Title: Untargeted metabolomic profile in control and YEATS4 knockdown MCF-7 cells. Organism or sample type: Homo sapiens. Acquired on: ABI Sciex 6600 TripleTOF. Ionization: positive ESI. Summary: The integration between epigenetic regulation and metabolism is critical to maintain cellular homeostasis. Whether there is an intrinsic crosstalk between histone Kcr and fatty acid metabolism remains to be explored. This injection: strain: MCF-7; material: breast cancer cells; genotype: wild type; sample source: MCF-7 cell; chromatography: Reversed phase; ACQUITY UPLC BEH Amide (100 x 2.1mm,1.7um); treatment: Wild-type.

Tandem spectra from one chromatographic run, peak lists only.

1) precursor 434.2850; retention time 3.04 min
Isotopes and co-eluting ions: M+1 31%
40.9469,500 44.0458,500 169.1887,500 255.8156,500 256.9610,500 274.9941,1000 288.1593,428 290.0830,428 290.2817,428 292.9697,428
293.9977,428 296.2406,428 297.7058,428 299.8216,428 306.8266,428 307.2896,428 315.9751,500 316.8925,500 320.6966,428 325.6585,428
327.1693,428 330.1425,428 338.0155,500 338.9774,500 367.3068,500 383.9866,500 406.8411,500 413.8443,500

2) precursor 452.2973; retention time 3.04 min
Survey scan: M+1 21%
44.0504,515 62.0628,88 81.0679,27 95.0903,27 111.1179,27 121.0997,27 142.0325,27 155.0154,79 216.0722,27 237.2285,54
280.2793,75 310.3148,27 311.2687,1000

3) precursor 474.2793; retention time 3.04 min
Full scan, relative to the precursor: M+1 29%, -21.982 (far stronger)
42.0159,82 57.9451,82 62.0606,82 80.9477,82 136.0702,82 174.1121,82 227.1110,82 280.2699,164 298.0648,70 299.2014,70
302.7048,70 303.0717,70 305.9582,70 311.2662,1000 319.8415,82 333.2523,164 335.1201,70 348.3405,82 352.1278,82 400.8369,82
402.3718,82 410.9732,82 413.2242,164 431.2343,815 434.2924,164 450.0250,82 457.2507,82 474.2834,164

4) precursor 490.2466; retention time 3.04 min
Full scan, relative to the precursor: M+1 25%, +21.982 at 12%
46.9509,138 57.0563,138 84.0494,138 147.0829,138 155.0171,138 174.1158,138 218.9241,138 241.2106,138 275.3182,138 284.0185,138
284.7366,138 293.1838,138 325.9426,138 330.8528,138 343.7133,138 360.9778,138 361.9905,276 397.7226,138 407.9077,138 413.4470,138
416.1862,138 420.0658,138 420.2876,138 421.0860,138 429.1880,1000 431.2401,415 440.6798,138 447.2120,415

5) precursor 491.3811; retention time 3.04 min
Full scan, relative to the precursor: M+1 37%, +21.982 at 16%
73.0780,69 86.0974,278 103.9144,69 136.1637,69 141.0945,69 150.0291,69 184.0792,1000 201.1273,69 308.2733,60 308.9720,60
310.2505,60 317.1353,60 330.7301,69 336.6655,60 336.8796,60 346.8497,69 350.3316,139 354.0583,69 361.9584,69 371.2037,60
371.9704,60 374.1936,60 375.1021,60 429.1880,139 430.1989,139 448.2023,69 475.2971,69 475.8886,69

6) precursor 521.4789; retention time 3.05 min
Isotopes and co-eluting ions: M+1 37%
59.0641,333 66.8930,333 67.0552,333 69.0702,333 84.9770,333 85.1028,333 86.0974,333 87.0468,333 109.1005,333 114.1381,333
128.0859,333 150.0136,333 184.0754,333 220.8539,333 234.7888,333 325.1794,333 327.2811,333 369.0191,333 377.8918,333 378.3208,333
380.3737,333 381.1306,333 405.9827,333 406.2036,333 438.1081,333 440.6592,333 461.9961,333 521.4772,1000

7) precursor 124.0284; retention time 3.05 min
42.0341,1000 79.0421,24 80.0486,24 82.9987,50 111.0053,24

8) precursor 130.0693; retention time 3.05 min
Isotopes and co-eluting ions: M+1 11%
41.0405,86 42.0341,43 43.0552,43 43.9199,37 44.0476,43 44.9787,43 46.9672,37 50.0173,37 51.0262,86 53.0404,214
53.9119,43 56.0512,43 57.0701,86 57.8905,37 59.0814,37 62.0141,37 64.9827,43 66.0634,37 70.0642,128 77.0421,709
84.0468,171 102.0517,43 103.0551,482 104.0418,43 105.0448,86 111.0008,86 128.0556,128 130.0673,1000

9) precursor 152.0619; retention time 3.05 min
40.0321,214 43.9357,214 45.0315,214 45.9423,214 46.0605,214 46.9557,214 47.9781,214 53.0425,214 54.9873,750 56.0544,214
56.9703,250 71.9542,500 77.0371,250 79.0596,250 96.9992,250 98.9802,1000 106.0685,250 107.0521,1000 108.0432,214 108.9669,214
110.0331,250 112.9728,214 113.9744,214 115.9150,250 124.0809,250 134.0465,250 135.0376,750 152.0619,250

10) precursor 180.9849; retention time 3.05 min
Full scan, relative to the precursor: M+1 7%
54.9863,77 71.9542,42 98.9774,1000

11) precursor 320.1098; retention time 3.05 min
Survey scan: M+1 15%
41.0414,23 54.9884,69 56.0838,23 56.9650,46 65.0971,23 71.9542,69 75.9408,23 87.9617,23 98.9774,1000 116.9888,46
127.0081,23 128.1320,23 148.0798,23 157.8028,23 174.0489,115 183.1383,23 188.0607,134 233.0411,23 234.2592,23 242.9969,23
244.2275,23 246.8216,23 259.8638,23 260.1630,23 260.9751,23 261.1182,23

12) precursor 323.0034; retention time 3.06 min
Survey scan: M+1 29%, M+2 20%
59.0565,64 71.9459,64 82.8759,64 98.9816,128 104.0676,64 104.9930,64 115.0919,64 152.8914,64 176.8355,64 181.8814,64
188.0607,64 209.0424,55 209.9415,55 210.9772,55 211.9418,55 214.0482,55 216.8971,55 218.0017,55 218.1387,55 219.0113,55
219.2193,55 220.1025,55 220.8203,55 240.9965,1000 250.1068,64 250.7695,64 259.0014,64 278.7870,64

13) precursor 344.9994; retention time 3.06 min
53.9852,200 59.0598,200 62.0351,200 98.9858,400 104.9958,1000 109.0726,200 113.0266,200 118.9425,200 130.8651,200 136.0668,200
163.8030,200 210.0901,200 218.9593,200 221.7841,200 226.9330,171 227.8040,171 228.9614,171 239.2652,200 242.9860,200 247.2943,200
250.2401,171 256.9743,600 262.9518,200 285.9923,200 289.7430,200 325.7039,200 328.0746,200 331.8861,200

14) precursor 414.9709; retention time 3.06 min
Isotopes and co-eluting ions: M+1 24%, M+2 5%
55.9860,200 63.0174,200 64.8977,200 96.9674,200 119.0253,200 136.0603,200 185.1331,200 191.9057,200 196.9733,200 206.9244,200
231.9847,200 242.0121,200 242.1192,200 253.2951,200 254.1592,200 256.9788,1000 273.1745,171 276.2538,171 277.0042,171 289.0712,200
297.0149,200 304.1514,171 306.7057,171 309.9211,171 310.1240,171 310.7505,171 311.2090,171 386.3417,200

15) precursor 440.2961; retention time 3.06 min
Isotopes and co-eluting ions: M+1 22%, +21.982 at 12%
44.0513,500 75.0457,250 86.0974,250 104.1106,750 113.0640,250 136.0636,250 184.0752,750 184.9400,250 200.0822,250 201.9911,250
210.0759,250 231.2660,250 256.9811,750 266.2115,214 268.2677,250 285.2014,250 295.9647,250 299.2741,1000 328.0593,250 344.7639,250
345.2808,250 350.0789,250 367.1800,250 367.4035,250 390.0660,250 415.1430,250 422.0639,250 440.2931,500

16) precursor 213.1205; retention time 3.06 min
44.9787,171 66.9298,200 71.0499,171 72.0425,200 72.8919,171 74.8985,171 79.8928,171 88.8801,200 144.0325,200 144.1624,171
144.8145,171 145.0175,200 146.9243,171 147.8251,171 148.9344,171 149.8070,171 152.1763,171 152.9140,171 154.1259,171 154.8543,171
156.1319,171 158.8089,171 166.9512,171 181.8454,200 195.0824,200 196.0927,400 197.1055,1000 211.0405,200

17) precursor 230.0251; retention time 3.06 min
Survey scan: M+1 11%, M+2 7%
59.0630,333 79.9782,333 82.9834,667 86.9563,333 95.0889,333 106.9722,333 124.0104,1000 139.0237,333 139.8601,286 140.0380,286
142.0224,286 142.9854,286 143.9870,286 145.1191,286 146.9260,286 147.0351,286 147.9362,286 150.9012,286 152.0931,286 152.8723,286
157.1820,286 159.1616,286 161.8107,286 162.8493,286 164.1467,286 164.9688,333 186.9022,333 213.1547,333

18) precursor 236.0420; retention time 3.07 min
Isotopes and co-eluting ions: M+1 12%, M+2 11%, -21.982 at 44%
45.0173,500 46.0186,429 48.0609,429 48.9959,429 51.0563,429 74.9313,500 76.9298,500 98.9802,500 114.0374,500 115.9604,500
118.0644,500 119.0667,500 123.0576,500 124.0089,500 132.8743,500 137.0473,500 137.9933,500 145.0802,500 148.1106,500 150.1340,500
150.9409,429 153.0930,429 159.9409,429 165.9033,500 175.1222,500 177.1459,1000 190.1634,500 236.0457,500

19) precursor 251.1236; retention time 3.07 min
59.0500,211 60.0565,211 80.9476,106 86.0609,211 95.0615,106 96.9978,106 110.0773,422 120.9511,106 123.0124,106 138.0032,106
146.0670,789 150.9876,211 160.0813,317 163.0735,106 165.0356,106 166.0699,90 166.9058,90 167.0529,106 169.0259,106 170.9333,90
174.0619,106 178.0674,106 189.1086,106 196.9753,422 223.9808,1000 226.0912,106 233.1162,211 251.1213,317

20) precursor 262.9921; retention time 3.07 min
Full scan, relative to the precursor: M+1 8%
41.0261,161 51.9844,138 59.0425,161 95.9652,161 98.9788,322 104.9944,1000 115.0225,322 119.0805,161 140.1128,161 147.0862,161
149.0837,161 154.9365,161 172.9530,161 174.1806,138 175.0497,138 175.1650,138 177.1553,138 178.0880,138 178.9631,138 181.0976,138
182.9235,138 199.1113,161 215.0610,322 222.0751,161 232.0767,322 233.0819,161 238.1708,161 245.0958,322

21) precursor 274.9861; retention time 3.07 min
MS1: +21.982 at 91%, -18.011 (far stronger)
98.9760,1000 128.0016,667 152.0324,333 166.0210,667 172.0836,333 174.8991,333 178.8315,286 181.0163,286 182.8779,286 183.1668,286
186.9234,286 188.0375,286 188.8324,286 190.0297,286 191.2385,286 192.0167,286 192.1823,286 193.0249,333 196.1183,333 199.1033,286
201.0614,286 204.1360,286 205.2237,286 206.0722,286 206.8921,286 207.9162,286 208.0540,286 269.0648,333

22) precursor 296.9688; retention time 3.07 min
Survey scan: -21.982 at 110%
52.0016,172 62.0063,172 80.9476,172 98.9774,344 104.8749,172 106.0642,172 123.1247,172 125.8420,172 145.8361,172 154.9365,688
158.0289,172 160.0422,172 172.9512,172 173.0898,172 178.8202,172 194.9274,344 196.9556,172 197.2535,148 198.0478,148 200.0464,148
201.1691,148 204.1059,148 209.0302,172 214.9642,1000 219.9649,172 237.9692,172 256.2809,172 289.9536,172

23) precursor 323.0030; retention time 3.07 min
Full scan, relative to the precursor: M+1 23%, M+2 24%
59.0479,73 73.0792,293 74.9252,73 98.9788,220 104.9944,147 135.0556,73 138.0709,73 157.0041,73 157.1608,73 165.8074,73
192.1238,73 214.9662,147 222.9220,73 223.9766,73 225.8778,63 227.1003,63 228.0076,63 232.1345,63 233.0347,73 235.0923,63
238.2576,63 240.9943,1000 245.1728,73 259.0172,73 279.1250,73 302.9321,73 305.1817,73 306.2014,147

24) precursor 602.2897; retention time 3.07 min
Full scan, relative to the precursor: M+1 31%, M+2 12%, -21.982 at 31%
48.0424,139 61.0912,139 115.8379,139 116.1557,139 256.9788,555 295.8994,139 307.0800,139 329.3078,139 348.3613,139 389.3364,139
403.8416,119 406.9230,119 407.3172,119 408.1742,119 436.2741,119 436.4150,139 437.9019,119 441.3878,119 441.8840,119 449.0890,119
449.9919,119 456.0791,119 461.7813,119 461.8930,119 542.0483,139 558.2427,139 596.3640,139 602.2885,1000

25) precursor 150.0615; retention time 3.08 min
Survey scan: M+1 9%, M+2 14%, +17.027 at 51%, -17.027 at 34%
41.0396,274 42.0360,137 43.0212,117 44.0514,410 46.9731,137 53.0405,137 54.9895,410 56.0502,854 60.9913,1000 65.0451,410
66.0417,274 67.0610,274 70.0290,137 71.9543,410 74.0218,137 77.0286,137 78.0160,137 84.0443,137 87.0140,137 88.0805,137
93.0648,274 94.0667,863 98.9761,684 106.0686,137 107.0653,117 108.0579,137 122.0682,274 133.0219,137

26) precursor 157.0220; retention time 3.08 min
41.0396,64 41.9667,64 48.9772,75 54.9863,432 56.0492,75 56.9651,150 60.9913,75 70.0125,75 71.0523,75 71.9543,225
74.9314,575 85.0302,75 95.0301,75 96.8927,75 98.0680,75 98.9775,1000 100.0809,64 100.8543,64 103.0552,64 104.9700,64
108.9436,64 109.9551,64 111.0765,75 112.0636,64 113.0372,64 114.9217,64 130.0674,300 153.0549,75

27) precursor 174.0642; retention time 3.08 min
42.0341,28 43.0203,28 45.0438,24 47.0771,24 52.9188,24 54.9884,28 56.0534,57 61.0100,157 69.0703,28 70.0654,28
74.9314,28 77.0347,28 86.0975,28 87.0481,28 97.0533,28 98.0123,28 98.9803,28 104.0534,57 117.0619,28 119.0699,57
128.0542,24 129.0564,24 130.0658,1000 132.0867,28 145.0752,28 146.0638,28 156.0723,57 157.0782,142

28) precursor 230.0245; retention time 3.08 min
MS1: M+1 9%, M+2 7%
76.1063,333 82.9835,333 84.0855,667 85.0159,333 96.9965,667 97.9942,333 124.0090,1000 130.0706,333 137.9868,333 142.0209,333
144.8722,286 147.0812,286 148.9295,286 150.9031,286 151.0430,286 154.9769,333 157.0870,333 164.1847,286 167.0095,286 167.9298,286
168.0518,286 171.0585,286 176.1431,286 179.0836,286 179.2190,286 181.1527,286 184.2070,333 185.1046,286

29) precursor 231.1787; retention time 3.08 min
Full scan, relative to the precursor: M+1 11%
42.0396,21 55.0541,141 56.0481,21 69.0796,21 72.0819,1000 86.1014,157 102.0603,21 123.0811,21 125.0158,21 132.1029,21
154.0528,21 160.1010,21

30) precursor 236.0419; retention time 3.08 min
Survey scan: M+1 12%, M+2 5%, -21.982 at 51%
43.0203,500 72.0795,1000 76.9928,500 87.0442,500 94.0272,500 103.0580,500 107.0493,1000 119.0822,500 130.8717,500 136.0653,500
150.1273,500 160.1099,500 161.8556,428 162.1454,428 163.9435,428 164.0569,428 165.9759,428 168.0464,428 168.8416,428 169.9794,428
170.0893,428 175.1001,428 177.1386,1000 190.1326,500 194.0652,500 209.8928,500 213.0606,1000 226.2056,500

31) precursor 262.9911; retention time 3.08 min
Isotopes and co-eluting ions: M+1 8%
44.0514,110 71.9507,110 75.0081,110 76.8880,110 85.0483,110 98.9803,1000 100.0950,110 104.9931,981 115.0257,221 121.0239,110
131.0711,110 147.0846,110 149.0839,110 158.9313,110 168.8782,95 170.8747,95 173.0789,110 178.1370,110 199.1036,331 222.0754,110
222.2702,110 229.0808,110 231.0718,110 232.0834,553 233.0629,110 241.0732,110 241.2128,110 245.1137,110

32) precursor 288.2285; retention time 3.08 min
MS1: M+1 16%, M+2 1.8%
60.0838,92 85.0315,1000 109.1035,24 124.0106,24 127.1113,36 144.1069,24 229.1574,24

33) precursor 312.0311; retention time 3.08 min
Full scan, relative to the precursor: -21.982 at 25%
85.0302,211 97.9956,85 98.9803,42 109.9934,42 121.9704,42 124.0090,1000 126.0077,42 127.8936,42 136.0686,85 138.0314,85
138.9774,85 142.0192,127 174.0992,42 180.0818,42 186.0293,866 192.9860,42 193.2086,85 202.0273,42 208.9512,42 210.7631,42
216.7670,36 216.9388,36 218.0538,36 220.8185,36 224.8379,42 261.9480,42 268.0448,42 312.0355,42

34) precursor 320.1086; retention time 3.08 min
118.9795,106 124.0153,318 162.8459,106 174.0491,106 175.0071,106 186.0254,106 188.0589,1000 195.0002,106 215.1334,91 217.1396,91
218.0538,91 218.9492,91 221.9770,91 224.8885,91 229.2255,91 230.0241,91 231.2641,91 231.9956,91 232.9706,106 233.1380,91
234.0960,91 238.1342,91 239.9442,91 240.1336,91 241.9446,91 252.0132,106 302.3163,106 320.1055,106

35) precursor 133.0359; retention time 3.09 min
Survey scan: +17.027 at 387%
42.9410,857 44.9919,857 47.9519,857 48.0580,857 54.9092,857 55.0166,857 55.9713,857 57.0595,857 58.0554,857 60.0304,857
61.0089,857 61.9002,857 63.8907,1000 64.9295,857 65.0666,857 65.9276,857 66.9333,857 67.9373,857 70.0043,857 74.0532,857
74.9886,857 77.0298,857 84.0082,857 84.9965,857 86.0636,857 90.0993,857 93.9236,857 95.1329,857

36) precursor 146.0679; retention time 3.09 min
43.0175,1000 43.9591,214 45.0325,214 49.8952,214 55.0551,214 56.0481,214 56.9471,214 58.0661,214 58.9950,214 60.0859,214
61.0133,750 65.0383,214 68.9990,214 70.0690,214 72.0807,750 74.9849,214 87.0468,750 91.0597,250 92.0589,250 101.0124,250
103.0167,214 104.0548,214 105.0464,214 105.9211,214 106.1425,214 119.0715,500 128.0589,250 129.0517,250

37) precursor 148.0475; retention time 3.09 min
41.0396,26 42.0350,63 44.0495,398 44.9806,26 55.0207,26 57.9869,94 58.9972,1000 61.0100,35 68.0509,26 69.0597,26
70.0290,35 75.0275,35 76.0241,72 85.0121,280 86.9917,131 102.0405,26 105.0032,44 131.0164,26

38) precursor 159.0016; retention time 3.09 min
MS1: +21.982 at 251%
41.0396,117 52.0006,50 54.9853,292 55.9461,117 56.9513,59 58.9961,176 68.0555,117 71.9543,176 76.0180,59 76.9299,117
85.0185,59 86.9904,59 95.0712,59 98.9789,1000 100.9672,59 103.0409,59 105.9616,50 106.9054,50 108.9846,50 111.0587,50
113.0253,50 114.0405,59 115.0528,59 116.0680,50 125.8658,59 126.9798,59 131.0807,59 142.0611,59

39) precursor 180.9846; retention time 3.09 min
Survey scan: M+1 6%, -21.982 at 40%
54.9853,65 71.9531,43 98.9775,1000

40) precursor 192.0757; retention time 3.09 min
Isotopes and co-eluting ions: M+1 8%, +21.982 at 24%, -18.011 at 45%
43.0184,138 54.9853,36 56.0513,949 61.0122,1000 68.0509,166 70.0654,27 71.9531,27 74.0266,185 84.0481,27 87.0271,126
98.0610,840 98.9789,521 102.0589,164 104.0534,646 133.0349,262 144.0698,172 150.0636,52

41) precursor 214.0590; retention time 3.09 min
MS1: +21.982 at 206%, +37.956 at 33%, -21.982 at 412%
54.0194,333 56.0492,1000 61.0100,1000 68.0497,333 74.0254,333 77.0421,333 84.9628,333 87.0271,667 98.0624,1000 102.0575,667
104.0548,667 106.9156,333 112.9237,1000 128.1098,333 130.8315,333 133.0365,1000 136.8501,286 137.1165,333 139.0288,286 141.0945,286
143.0023,286 143.9416,286 144.0681,667 150.0309,333 152.1608,286 154.9420,333 158.1404,333 196.0575,333

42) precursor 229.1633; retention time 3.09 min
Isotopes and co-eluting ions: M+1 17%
55.9587,129 58.0714,129 82.0719,129 84.0829,1000 94.9794,129 138.9543,111 139.0769,111 144.0850,111 146.9279,388 149.8553,111
151.1812,111 152.0291,111 154.1470,111 155.1537,111 155.8494,111 157.8100,111 159.0784,111 160.9539,111 164.1811,111 167.0186,111
167.8224,111 168.1065,111 168.8252,111 173.8749,111 176.0815,111 179.2322,129 194.0633,129 216.8642,129

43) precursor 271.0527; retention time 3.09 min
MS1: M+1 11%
40.9317,43 41.9504,43 43.0608,43 56.9619,50 70.0560,50 78.8761,50 82.9796,50 86.0714,50 88.9863,50 97.9956,201
98.9817,100 124.0074,1000 133.1533,100 134.9088,50 138.0297,100 142.0209,100 154.9402,50 160.0797,50 177.9288,43 178.1182,43
184.0201,50 184.2375,43 186.0331,201 186.2344,43 186.9005,43 187.1158,43 198.9767,50 216.8684,50

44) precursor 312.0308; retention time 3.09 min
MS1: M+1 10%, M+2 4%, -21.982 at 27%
40.0659,138 53.9853,59 57.0235,59 82.9591,69 97.9956,138 98.9719,69 122.0465,69 124.0090,1000 127.0051,69 136.0080,69
138.0248,138 141.0394,69 142.0225,138 144.0766,69 145.0583,69 168.9640,138 180.1138,69 182.0712,69 186.0312,751 198.0302,59
198.8756,59 199.2245,59 210.8631,69 230.0262,69 247.7323,69 251.9976,69 296.3036,69 312.0280,69

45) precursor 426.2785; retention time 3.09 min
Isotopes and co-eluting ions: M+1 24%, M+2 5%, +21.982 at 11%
44.0505,714 53.9368,122 57.0702,122 62.0606,122 123.0266,143 124.0121,286 155.0119,143 186.0331,286 211.2041,143 216.0785,143
254.2536,286 260.7530,122 262.9885,122 263.7434,122 269.0374,122 270.8986,122 272.0100,122 275.1714,122 275.8712,122 277.7394,122
283.9713,143 285.2587,1000 285.7668,122 304.3650,122 307.9207,122 309.9091,122 312.1522,143 391.2386,143

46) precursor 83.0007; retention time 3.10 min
42.0369,1000 45.0561,67 46.8999,67 48.0181,78 48.9281,67 49.9200,67 54.9707,67 56.0524,78 59.0404,67 64.9216,67
69.9737,67 70.8843,67 71.0097,67 73.0673,67 73.9457,67 81.0237,67

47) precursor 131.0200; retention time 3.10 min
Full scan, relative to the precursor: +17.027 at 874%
41.0379,428 42.0360,500 43.0553,428 44.0486,500 45.0400,428 46.9259,428 47.9811,428 48.9006,428 53.0457,428 54.8968,428
55.0656,1000 56.0534,428 57.0766,500 62.9339,428 65.0780,428 68.0498,428 69.0084,428 69.8997,428 71.0547,1000 71.8888,428
74.9302,428 77.0410,500 78.0458,500 80.9882,428 83.1090,428 104.0606,1000 110.0009,500 113.9806,500

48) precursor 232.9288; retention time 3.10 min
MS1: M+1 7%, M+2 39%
57.0681,500 59.0458,500 98.9734,1000 116.0227,500 144.0885,428 145.0499,428 146.0656,1000 147.0933,428 147.9946,428 148.1827,428
148.8130,428 151.9027,428 154.0739,428 154.9386,500 155.0610,428 160.0923,500 166.0647,428 170.0730,428 170.8840,428 170.9961,428
172.8794,428 174.1216,428 175.0649,428 176.0798,428 177.2285,428 184.8027,428 190.1579,500 222.0273,500

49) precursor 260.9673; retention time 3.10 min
48.9212,200 98.9790,1000 99.9671,200 136.0605,400 140.0698,200 158.0274,200 158.9350,171 159.9820,200 162.9931,171 168.1613,171
170.8693,171 172.0305,171 172.1614,171 174.0529,171 175.9511,171 177.9533,171 181.1131,171 182.8744,171 183.0397,171 184.0889,171
186.0811,171 187.0659,171 187.9935,171 189.0819,171 192.8905,171 196.1540,171 198.1985,171 244.1159,200

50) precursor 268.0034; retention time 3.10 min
59.0512,39 119.0409,23 136.0654,1000 223.9833,36

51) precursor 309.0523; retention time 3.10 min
42.0342,109 56.9662,109 59.0631,1000 72.9496,109 95.0562,109 98.9804,218 104.0520,109 108.0930,109 122.0730,109 130.0242,109
134.1363,109 136.0703,109 140.0050,109 142.0025,218 149.0496,218 149.8107,109 162.0703,109 170.0675,109 174.0993,109 182.9979,109
185.9968,218 188.7825,109 199.0898,109 207.9794,218 219.0928,109 224.9519,109 227.0096,326 256.9770,218
